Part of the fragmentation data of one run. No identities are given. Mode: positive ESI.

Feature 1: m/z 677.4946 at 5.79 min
108.0802	34
117.0862	45
137.1030	26
157.1184	18
175.1297	44
204.1506	23
233.1737	41
291.2128	15
337.1031	54
365.1359	100

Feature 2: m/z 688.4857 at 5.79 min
99.0743	34
117.0863	48
157.0988	50
175.1294	55
186.1225	100
215.1428	65
244.1628	39
389.2519	36
447.2939	35
686.4457	34

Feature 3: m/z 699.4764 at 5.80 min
175.1293	3
215.1410	4
273.1770	2
302.2090	2
387.2413	2
389.2696	1
505.3349	3
697.4433	2
697.5070	4
699.4755	100

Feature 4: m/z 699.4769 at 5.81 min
157.0993	3
186.1238	2
337.1030	2
389.2557	2
696.4908	2
696.9930	3
697.4521	3
697.4938	3
697.5532	3
699.4752	100

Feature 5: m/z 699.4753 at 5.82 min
175.1275	2
214.1324	2
215.1425	2
244.1673	2
337.1013	2
696.4421	3
697.0005	3
697.4865	3
697.9596	3
699.4767	100

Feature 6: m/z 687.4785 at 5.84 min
115.0707	34
157.0999	30
185.1130	59
186.1184	45
214.1342	41
215.1429	52
244.1711	28
684.4493	100
684.9516	71
685.4538	62

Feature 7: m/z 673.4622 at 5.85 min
81.0250	30
87.0387	79
117.0852	35
175.1309	83
200.1200	48
233.1722	48
365.1372	64
670.4606	31
671.4803	100
673.4592	43

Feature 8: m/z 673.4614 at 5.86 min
81.0226	31
117.0854	46
175.1314	30
200.1193	33
203.1227	41
229.1409	25
258.1628	30
365.1368	84
671.4761	100
673.4674	32

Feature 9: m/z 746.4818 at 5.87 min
117.0926	6
302.0665	6
305.2099	6
429.3735	8
743.4672	7
743.5178	6
744.0038	17
744.5468	17
744.8359	21
746.4780	100

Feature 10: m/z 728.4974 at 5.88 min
337.1043	98
338.1129	18
724.4659	14
724.9664	40
725.4714	40
725.5184	27
726.0128	43
726.4296	7
726.5165	25
728.4969	100

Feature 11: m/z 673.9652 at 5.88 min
200.1211	27
229.1420	20
235.1557	19
258.1609	26
261.1659	18
337.1084	86
365.1361	100
417.2346	17
671.4940	50
672.4346	25

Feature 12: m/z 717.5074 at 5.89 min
117.0847	75
175.1314	96
186.1193	100
215.1441	100
233.1717	66
244.1651	75
389.2498	50
447.2936	47
621.4138	44
715.5338	40

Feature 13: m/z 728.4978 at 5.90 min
175.1323	5
186.1219	5
337.1047	38
338.1070	7
724.9660	17
725.4731	12
725.5036	13
726.0158	11
726.5151	8
728.4974	100

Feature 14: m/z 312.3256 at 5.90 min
85.0568	5
93.0555	4
109.0974	3
149.0566	25
161.0954	9
186.2011	4
288.1001	3
293.2093	4
294.2501	3
312.3242	100

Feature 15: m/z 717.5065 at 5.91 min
117.0859	80
157.1004	40
175.1318	62
186.1223	100
215.1428	84
244.1636	64
273.1842	46
302.2066	38
389.2520	63
447.2938	45

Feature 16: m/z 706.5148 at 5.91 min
108.0812	72
117.0856	88
137.1017	47
166.1248	43
175.1302	86
204.1514	48
233.1730	88
291.2169	38
365.1343	100
702.9578	39

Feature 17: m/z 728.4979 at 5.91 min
175.1318	3
244.1640	3
337.1031	10
724.4678	3
724.9760	9
725.4956	7
725.9636	3
726.0089	7
726.5123	5
728.4965	100

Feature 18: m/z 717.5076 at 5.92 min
117.0854	62
175.1301	39
186.1204	80
215.1427	100
233.1716	42
244.1632	70
273.1858	58
389.2514	38
447.2936	46
505.3361	37

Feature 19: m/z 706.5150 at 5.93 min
108.0804	80
115.0709	40
117.0861	90
137.1021	50
166.1243	34
175.1292	98
204.1519	55
233.1739	100
262.1948	41
365.1383	48

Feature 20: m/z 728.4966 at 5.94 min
175.1311	2
186.1211	2
215.1454	2
233.1745	2
724.4719	3
724.9682	5
725.5042	9
726.0081	5
726.5177	6
728.4958	100

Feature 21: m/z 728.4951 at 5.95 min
115.0711	2
117.0857	2
175.1292	3
233.1733	3
447.2934	2
724.9815	3
725.5088	8
726.0184	9
726.5126	6
728.4976	100

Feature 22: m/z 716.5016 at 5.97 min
117.0851	42
185.1120	29
186.1209	48
215.1404	29
244.1624	38
273.1860	44
389.2522	36
713.4714	100
713.9769	100
714.4738	61

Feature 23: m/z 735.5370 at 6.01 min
108.0798	98
117.0852	60
137.1023	60
166.1232	42
175.1297	100
233.1740	94
262.1940	61
291.2115	31
337.1030	52
733.5266	46

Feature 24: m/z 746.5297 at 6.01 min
117.0839	91
186.1214	61
215.1427	74
244.1644	68
273.1869	74
389.2542	61
447.2966	57
621.4238	56
743.5651	92
744.8392	100

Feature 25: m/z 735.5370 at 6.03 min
108.0805	79
115.0711	33
117.0868	94
137.1020	37
166.1257	37
175.1292	100
204.1517	43
233.1749	66
262.1927	47
291.2175	36

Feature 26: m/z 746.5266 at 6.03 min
117.0852	57
157.1011	36
175.1300	56
186.1215	100
215.1418	48
233.1724	32
244.1653	50
273.1872	45
505.3370	33
744.8423	37

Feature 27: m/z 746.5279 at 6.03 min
117.0854	62
175.1287	55
186.1210	100
215.1430	99
244.1637	69
273.1867	69
302.2075	60
447.2963	31
505.3359	31
744.8469	36

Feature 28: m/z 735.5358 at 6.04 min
108.0799	66
115.0706	26
117.0859	70
137.1034	36
166.1238	31
175.1308	100
204.1507	49
233.1730	94
262.1923	29
291.2146	42

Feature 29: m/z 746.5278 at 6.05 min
117.0861	73
175.1297	78
186.1208	95
215.1421	100
233.1742	51
244.1642	100
273.1847	92
302.2094	68
447.2945	43
505.3347	68

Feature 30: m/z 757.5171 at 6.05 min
233.1762	1
244.1623	2
273.1886	2
445.2298	2
754.4956	2
755.0389	4
755.0870	2
755.5402	4
755.6006	3
757.5188	100

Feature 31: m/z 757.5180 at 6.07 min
186.1191	2
337.1033	2
445.2360	2
563.3731	2
754.5305	2
755.0327	2
755.4906	2
755.5415	4
756.0151	2
757.5176	100

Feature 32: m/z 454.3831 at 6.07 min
112.0700	4
149.0607	8
167.0967	4
179.1685	4
196.1344	7
288.0622	5
406.3665	4
436.3779	100
437.3805	20
454.3896	38

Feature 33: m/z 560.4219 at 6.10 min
115.1066	100
117.0867	80
118.0935	20
137.1048	18
173.1505	43
175.1322	91
233.1720	31
237.1359	12
558.3842	16
560.4208	35

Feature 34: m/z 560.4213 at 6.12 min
115.0715	13
115.1068	65
117.0863	100
173.1509	39
175.1316	19
233.1712	59
234.1794	13
291.2157	14
292.2263	15
465.3385	16

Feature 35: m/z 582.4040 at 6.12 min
173.1482	3
211.2057	2
337.0941	4
543.4991	3
558.0112	3
579.3938	3
579.4276	5
579.6216	3
580.4349	4
582.4034	100

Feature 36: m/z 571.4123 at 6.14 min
81.0265	34
115.1062	50
173.1495	76
174.1533	29
185.1307	35
214.1534	100
231.1936	33
243.1753	26
317.1747	31
569.4363	37

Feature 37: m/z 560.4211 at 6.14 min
95.0816	14
101.0917	15
115.0702	18
115.1069	81
117.0868	100
173.1488	60
175.1270	41
233.1680	16
291.2136	25
539.4661	16

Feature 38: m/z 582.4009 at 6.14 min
185.1284	4
267.1595	7
314.1874	4
371.3248	3
409.3473	3
558.0240	8
561.5262	3
579.6653	4
580.6061	3
582.4003	100

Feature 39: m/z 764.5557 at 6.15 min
115.0721	31
117.0870	64
137.1030	35
166.1237	33
175.1306	70
204.1519	44
233.1716	100
262.1916	47
761.0276	66
761.5311	30

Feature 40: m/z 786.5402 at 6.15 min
365.1337	13
691.4998	9
782.5460	11
783.0442	20
783.5531	11
783.5891	13
784.0653	10
784.5443	8
784.5909	10
786.5402	100

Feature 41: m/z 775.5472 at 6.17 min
157.0952	52
175.1283	58
186.1203	75
215.1414	100
244.1638	82
273.1867	88
302.2091	83
389.2543	56
563.3751	47
679.4584	58

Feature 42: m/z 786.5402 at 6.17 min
283.2625	2
337.1010	4
365.1415	5
447.2956	3
782.5490	5
783.0413	4
783.5522	7
784.0674	4
784.5577	6
786.5374	100

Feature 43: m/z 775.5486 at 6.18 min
175.1297	71
186.1224	100
215.1438	71
244.1633	95
273.1854	85
302.2072	82
389.2490	55
447.2927	55
505.3320	56
679.4614	55

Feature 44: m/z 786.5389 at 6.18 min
291.2141	2
337.1026	2
365.1328	4
782.5532	2
783.0457	2
783.5399	4
783.5958	3
784.0563	5
784.5592	5
786.5389	100

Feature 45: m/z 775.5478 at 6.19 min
117.0857	50
175.1299	45
186.1217	100
215.1434	65
233.1732	31
244.1642	79
273.1844	69
302.2080	50
447.2928	41
505.3345	33

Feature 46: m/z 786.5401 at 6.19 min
186.1177	1
206.1377	1
365.1346	6
447.2921	2
783.0505	3
783.5606	2
784.0570	5
784.5555	4
784.6525	2
786.5397	100

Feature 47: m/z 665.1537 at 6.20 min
99.0768	33
101.0917	22
108.0812	37
117.0844	44
137.1039	29
166.1255	40
175.1304	100
233.1708	20
663.4695	34
663.5146	35

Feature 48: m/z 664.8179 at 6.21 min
99.0745	21
108.0796	35
115.0704	29
117.0871	100
137.1005	25
157.1204	23
166.1246	47
175.1303	52
233.1686	29
291.2157	23

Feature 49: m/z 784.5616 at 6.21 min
186.1205	55
243.1543	22
302.2048	26
365.1340	37
366.1386	24
447.2946	24
679.4588	35
782.5492	50
783.0504	40
784.5646	100

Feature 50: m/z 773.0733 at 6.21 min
117.0864	53
186.1209	100
215.1435	85
244.1643	71
273.1852	65
389.2474	49
447.2901	63
505.3356	51
563.3767	65
771.5171	53

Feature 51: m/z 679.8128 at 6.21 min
157.0985	3
175.1250	3
215.1437	4
273.1848	4
337.1041	38
338.1068	6
339.1133	3
365.1354	100
366.1402	20
409.2710	4

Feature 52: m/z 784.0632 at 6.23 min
117.0859	50
175.1293	56
273.1865	20
302.2096	22
365.1349	43
390.2480	21
679.4609	30
780.5671	32
781.6028	26
784.0605	100

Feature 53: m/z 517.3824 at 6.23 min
87.0416	17
166.1208	17
175.1213	12
206.1301	12
233.1108	65
235.0579	11
398.3007	11
403.2387	10
515.3703	11
517.3902	100

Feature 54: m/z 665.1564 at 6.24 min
99.0746	32
108.0805	45
115.0711	21
117.0870	82
118.0896	14
166.1261	23
175.1289	100
233.1716	37
663.4641	17
663.5179	19

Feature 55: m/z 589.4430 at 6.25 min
115.0700	13
115.1061	54
117.0868	100
173.1519	44
175.1300	57
233.1748	41
291.2143	20
310.3041	17
558.0154	16
586.0419	15

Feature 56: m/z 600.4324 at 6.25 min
115.1082	92
117.0856	56
173.1507	100
176.1401	23
185.1292	41
214.1648	29
231.1958	26
272.1924	28
347.2745	35
365.1371	38

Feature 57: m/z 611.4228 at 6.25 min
137.1014	3
185.1368	3
205.1904	6
330.2451	3
407.3683	3
423.3568	5
425.3758	6
594.5627	2
609.4710	3
611.4211	100

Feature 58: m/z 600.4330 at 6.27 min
81.0251	60
115.1073	62
117.0858	47
173.1524	87
175.1300	32
185.1313	84
214.1524	100
231.1910	23
243.1743	19
272.1937	18

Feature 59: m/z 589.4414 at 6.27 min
115.0695	17
115.1067	46
117.0859	100
145.1144	17
173.1499	45
175.1315	26
231.1964	15
233.1720	32
349.2574	11
586.0410	15

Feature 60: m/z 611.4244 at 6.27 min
175.1326	3
205.1901	4
219.1707	4
267.1567	4
407.3758	3
411.3565	4
600.9421	3
608.4950	3
609.4580	4
611.4279	100

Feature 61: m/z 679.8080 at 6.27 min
247.8279	6
273.1839	5
337.1039	38
338.1057	7
365.1368	100
366.1379	23
367.1427	5
371.2548	3
438.2934	4
467.3115	3

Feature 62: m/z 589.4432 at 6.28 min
101.0896	17
115.0695	12
115.1069	54
117.0873	100
173.1509	39
175.1304	60
176.1367	15
233.1754	37
291.2155	14
586.0515	19

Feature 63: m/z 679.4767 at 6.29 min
115.0700	4
175.1310	4
247.8280	7
267.1747	5
337.1031	46
338.1035	8
365.1359	100
366.1400	18
438.2845	6
467.3045	7

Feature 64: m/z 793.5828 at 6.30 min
108.0806	56
117.0850	44
137.1024	72
157.1190	22
159.1359	23
175.1278	100
233.1711	54
262.1942	61
367.2697	29
791.5521	23

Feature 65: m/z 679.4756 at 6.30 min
115.0725	6
267.1766	5
337.1044	46
338.1081	5
365.1344	100
366.1393	35
380.2434	5
409.2639	5
438.2879	5
525.8503	4

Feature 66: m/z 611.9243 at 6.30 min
117.0882	7
193.0715	6
195.1482	7
267.1647	6
283.2685	7
337.1012	9
347.2410	6
609.4783	15
609.7391	6
611.9232	100

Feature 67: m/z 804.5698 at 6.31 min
115.0697	41
117.0855	100
157.1189	41
175.1314	100
186.1177	42
215.1433	71
233.1729	40
273.1871	94
447.2899	44
737.5054	44

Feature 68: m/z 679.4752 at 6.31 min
117.0858	6
157.1189	5
175.1322	4
233.1717	4
337.1043	41
338.1094	8
365.1349	100
366.1389	28
367.1468	4
467.3099	6

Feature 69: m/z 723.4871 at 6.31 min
99.0746	8
117.0839	12
175.1322	19
495.2670	18
551.3283	18
607.3890	31
608.3960	16
663.4576	100
664.4562	46
685.4370	17

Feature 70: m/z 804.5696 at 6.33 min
117.0860	100
175.1298	71
186.1208	37
215.1423	37
233.1746	54
244.1650	61
273.1872	43
302.2059	40
389.2546	41
447.2924	43

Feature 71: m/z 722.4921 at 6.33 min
175.1334	8
495.2664	27
551.3279	31
552.3271	16
607.3908	33
608.3900	18
663.4534	100
664.4522	44
665.4614	13
685.4301	7

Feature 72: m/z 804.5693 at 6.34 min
99.0745	62
117.0864	82
175.1293	100
186.1236	69
215.1421	67
244.1643	99
273.1843	88
447.2943	59
505.3313	58
563.3767	60

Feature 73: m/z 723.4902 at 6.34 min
495.2651	21
496.2715	7
551.3294	28
552.3304	10
607.3902	39
608.3967	14
663.4534	100
664.4579	37
665.4614	13
685.4344	16

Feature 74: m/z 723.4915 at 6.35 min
117.0870	9
495.2673	20
551.3284	33
607.3931	52
608.3947	18
663.4537	100
664.4584	48
665.4600	12
685.4348	20
686.4371	8

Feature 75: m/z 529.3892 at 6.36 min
87.0372	36
99.0737	24
108.0812	32
115.0710	27
117.0870	100
173.1139	14
175.1296	55
233.1702	14
452.7496	14
510.4913	12

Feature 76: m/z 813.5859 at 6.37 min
117.0837	41
175.1272	56
244.1628	43
389.2624	40
496.3307	36
563.3807	40
737.5004	37
795.5413	41
812.0762	39
813.5801	100

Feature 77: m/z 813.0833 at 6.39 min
87.0407	39
99.0743	44
186.1239	62
233.1701	37
244.1642	46
438.2837	38
621.4175	47
679.4584	43
737.5008	39
813.0734	100

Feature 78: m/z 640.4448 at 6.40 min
167.1389	2
227.2402	3
255.2311	4
271.2648	2
283.2583	5
318.2070	3
615.9267	3
637.5289	4
638.4722	5
640.4437	100

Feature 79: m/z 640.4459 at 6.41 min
81.0297	4
115.1080	9
136.0176	3
196.1382	5
243.1762	9
255.2342	6
325.1971	7
337.1104	5
638.4766	6
640.4437	100

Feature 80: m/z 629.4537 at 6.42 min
81.0249	31
115.1072	52
117.0878	21
173.1509	100
185.1316	58
214.1532	96
231.1943	16
233.1729	18
243.1745	22
272.2017	14

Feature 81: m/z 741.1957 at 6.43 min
299.0604	100
300.0598	40
344.9801	26
356.0735	26
359.0304	31
415.0419	29
429.0878	53
503.1107	57
504.1091	25
739.0276	41

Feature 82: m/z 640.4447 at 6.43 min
117.0865	3
173.1505	5
209.1304	4
337.1069	3
423.3651	4
637.4701	6
637.5395	4
637.9576	4
638.4648	4
640.4437	100

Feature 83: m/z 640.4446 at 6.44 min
81.0237	3
112.1155	4
255.2278	5
283.2761	3
325.1932	3
625.5032	3
637.4526	4
637.9626	3
638.4606	5
640.4466	100

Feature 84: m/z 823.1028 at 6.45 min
101.0910	35
108.0815	28
117.0865	90
137.1040	30
157.1198	26
175.1297	100
195.1464	44
233.1732	79
262.1944	31
291.2142	48

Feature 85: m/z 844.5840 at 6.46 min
175.1340	8
447.2875	10
840.6631	7
841.5684	20
841.6326	12
841.9203	12
842.1055	7
842.2602	16
842.5872	14
844.5829	100

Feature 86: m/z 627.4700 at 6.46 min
81.0244	11
115.1068	14
173.1490	23
185.1333	12
214.1547	17
233.1759	9
243.1744	10
301.2173	10
624.0318	100
625.0336	18

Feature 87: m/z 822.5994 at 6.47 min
101.0900	29
117.0859	68
157.1173	28
166.1240	37
175.1292	90
204.1508	35
233.1726	100
262.1966	35
291.2137	37
349.2554	27

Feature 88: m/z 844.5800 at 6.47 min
175.1253	4
186.1289	4
273.1840	6
621.4142	5
840.6100	4
841.5752	15
841.9133	18
842.5803	8
842.6462	4
844.5772	100

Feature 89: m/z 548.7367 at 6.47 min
99.0761	70
115.0712	50
117.0857	76
166.1220	44
175.1291	100
233.1735	84
243.1287	40
337.0960	55
425.3061	47
546.4097	38

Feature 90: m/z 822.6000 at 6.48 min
108.0800	41
115.0698	46
117.0871	88
137.1021	46
166.1247	47
175.1306	99
204.1516	46
233.1748	100
262.1938	75
291.2160	62

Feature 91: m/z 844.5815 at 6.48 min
115.0656	4
117.0841	3
447.2941	3
679.4590	3
841.5724	5
841.9100	7
842.1070	5
842.2399	7
842.6006	10
844.5783	100

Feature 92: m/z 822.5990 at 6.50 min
108.0803	38
115.0704	27
117.0858	60
157.1203	36
166.1246	47
175.1302	100
204.1521	40
233.1734	61
262.1948	31
291.2155	46

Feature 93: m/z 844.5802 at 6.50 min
117.0865	3
175.1303	5
679.4569	3
737.4937	2
841.5956	5
841.9202	4
842.0978	9
842.2384	2
842.6041	11
844.5786	100

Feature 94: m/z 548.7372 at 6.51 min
87.0365	16
101.0902	18
108.0804	69
115.0694	12
117.0862	100
137.1020	50
175.1297	63
233.1724	27
291.2146	31
425.3070	14

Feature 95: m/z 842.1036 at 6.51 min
117.0872	24
175.1256	18
186.1206	22
233.1727	23
447.2978	22
563.3767	25
621.4106	20
737.4948	18
839.6519	27
842.1066	100

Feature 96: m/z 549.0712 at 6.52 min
87.0377	22
99.0741	16
108.0805	100
115.0698	27
117.0856	91
137.1014	55
175.1295	47
195.1455	16
233.1737	25
291.2140	15

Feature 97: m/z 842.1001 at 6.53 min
117.0864	51
215.1433	52
233.1703	37
291.2156	23
389.2522	27
447.2962	25
563.3709	24
679.4639	42
839.6403	26
842.0943	100

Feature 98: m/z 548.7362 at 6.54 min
87.0386	26
99.0753	33
108.0810	100
115.0699	25
117.0855	86
137.1035	55
166.1250	15
175.1289	57
204.1533	11
233.1740	45

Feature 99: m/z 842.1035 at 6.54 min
117.0852	32
157.1159	28
175.1291	44
215.1470	27
233.1718	39
621.4128	25
737.5094	21
795.5521	21
839.6584	41
842.1050	100

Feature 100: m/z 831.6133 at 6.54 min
117.0863	86
175.1296	64
186.1212	71
215.1418	85
244.1646	63
273.1864	95
389.2502	70
447.2929	71
829.5542	100
830.0572	62

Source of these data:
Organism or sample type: Homo sapiens
Mass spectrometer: maXis
Material: skin
Clinical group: healthy
Project: DrugMetabolism
